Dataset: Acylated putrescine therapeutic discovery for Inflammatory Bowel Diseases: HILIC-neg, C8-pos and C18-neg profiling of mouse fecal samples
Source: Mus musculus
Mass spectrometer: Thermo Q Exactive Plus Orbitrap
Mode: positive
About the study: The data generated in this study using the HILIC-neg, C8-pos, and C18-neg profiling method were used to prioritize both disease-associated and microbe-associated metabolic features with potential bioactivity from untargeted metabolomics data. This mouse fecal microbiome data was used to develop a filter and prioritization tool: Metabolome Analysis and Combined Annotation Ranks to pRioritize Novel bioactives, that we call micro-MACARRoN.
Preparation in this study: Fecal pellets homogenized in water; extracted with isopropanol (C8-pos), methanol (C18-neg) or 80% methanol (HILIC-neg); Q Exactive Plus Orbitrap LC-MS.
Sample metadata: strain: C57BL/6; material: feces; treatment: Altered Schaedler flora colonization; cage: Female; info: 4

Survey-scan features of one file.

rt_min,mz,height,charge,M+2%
9.25,746.570,9.3e5,1,13
9.25,810.599,4.8e5,1,-
9.26,752.560,6.5e5,1,-
9.26,706.422,4.9e5,2,-
9.26,366.140,2.6e5,1,-
9.26,761.607,2.5e5,-,-
9.26,789.586,2.0e5,1,-
9.26,668.531,1.8e5,-,-
9.27,662.572,2.1e5,1,-
9.27,668.656,1.8e5,1,-
9.29,678.601,5.4e5,1,-
9.29,667.528,3.8e5,-,-
9.30,656.619,4.6e5,1,-
9.31,817.613,2.6e5,1,-
9.31,595.530,2.7e5,-,-
9.32,577.519,9.7e5,1,-
9.32,339.289,6.0e5,1,-
9.32,1006.741,3.0e5,1,30
9.32,822.643,2.3e5,1,-
9.33,814.633,3.5e5,-,-
9.33,411.399,2.6e5,1,-
9.33,634.541,2.6e5,-,-
9.33,670.635,2.1e5,1,-
9.33,628.579,1.8e5,-,-
9.34,598.463,9.0e5,1,11
9.34,581.436,3.5e5,1,-
9.34,951.727,2.6e5,1,-
9.35,580.546,1.0e6,1,11
9.35,603.418,7.8e5,1,11
9.35,428.425,3.4e5,1,-
9.35,815.636,1.9e5,-,-
9.35,545.510,3.2e5,1,-
9.35,594.564,2.1e5,-,-
9.35,601.475,1.9e5,1,-
9.35,585.501,7.6e5,1,-
9.35,682.635,3.6e5,1,-
9.36,704.617,4.1e5,1,11
9.36,599.501,2.1e5,1,-
9.36,598.560,4.0e5,1,-
9.36,683.598,2.0e5,1,-
9.38,880.686,1.8e5,1,-
9.39,568.567,3.9e5,1,-
9.39,605.512,2.4e5,1,-
9.39,756.635,1.8e5,1,-
9.39,579.534,2.0e5,-,-
9.39,551.540,1.9e5,1,-
9.40,866.670,2.3e5,1,-
9.43,603.534,7.1e5,1,-
9.43,765.585,3.1e5,1,21
9.44,339.289,6.9e5,1,-
9.44,545.509,5.1e5,1,9
9.44,838.674,4.1e5,1,14
9.44,646.537,2.8e5,-,-
9.44,621.545,2.0e5,1,-
9.45,816.693,3.3e5,1,20
9.45,634.541,2.6e5,-,-
9.45,667.527,2.5e5,1,-
9.45,662.572,1.8e5,1,-
9.46,594.582,3.1e5,1,-
9.46,596.598,1.9e5,-,-
9.47,663.609,2.1e5,1,-
9.47,640.623,5.6e5,1,-
9.47,642.586,3.1e5,-,-
9.48,662.606,4.7e5,-,-
9.48,593.598,5.1e5,-,-
9.49,683.598,1.8e5,-,-
9.49,279.232,2.4e5,1,-
9.50,594.602,2.0e5,1,-
9.51,692.616,4.4e5,1,-
9.51,670.635,3.6e5,1,13
9.52,730.575,5.7e5,1,14
9.52,633.507,1.9e5,-,-
9.52,872.771,2.1e5,-,-
9.52,812.656,1.9e5,-,-
9.52,897.775,1.8e5,-,-
9.53,684.650,3.6e5,1,-
9.53,688.622,3.3e5,1,-
9.53,896.771,2.7e5,-,-
9.53,791.601,2.6e5,1,-
9.54,666.640,2.7e5,1,-
9.54,628.552,2.6e5,1,-
9.54,369.352,3.0e5,1,-
9.54,898.785,2.7e5,-,-
9.54,634.541,2.2e5,1,-
9.54,636.557,2.1e5,-,-
9.55,381.298,4.3e5,-,-
9.55,857.605,1.8e5,1,-
9.55,678.604,2.1e5,-,-
9.55,685.517,2.1e5,1,-
9.56,679.431,4.4e5,1,13
9.57,682.635,3.4e5,1,-
9.58,704.617,3.4e5,1,-
9.58,612.576,3.5e5,1,-
9.60,636.557,2.6e5,-,-
9.60,845.627,2.3e5,1,31
9.60,369.352,2.1e5,-,-
9.60,628.588,1.0e6,1,-
9.60,635.502,9.1e5,1,-
9.60,840.674,1.8e5,-,-
9.61,341.305,4.7e5,1,-
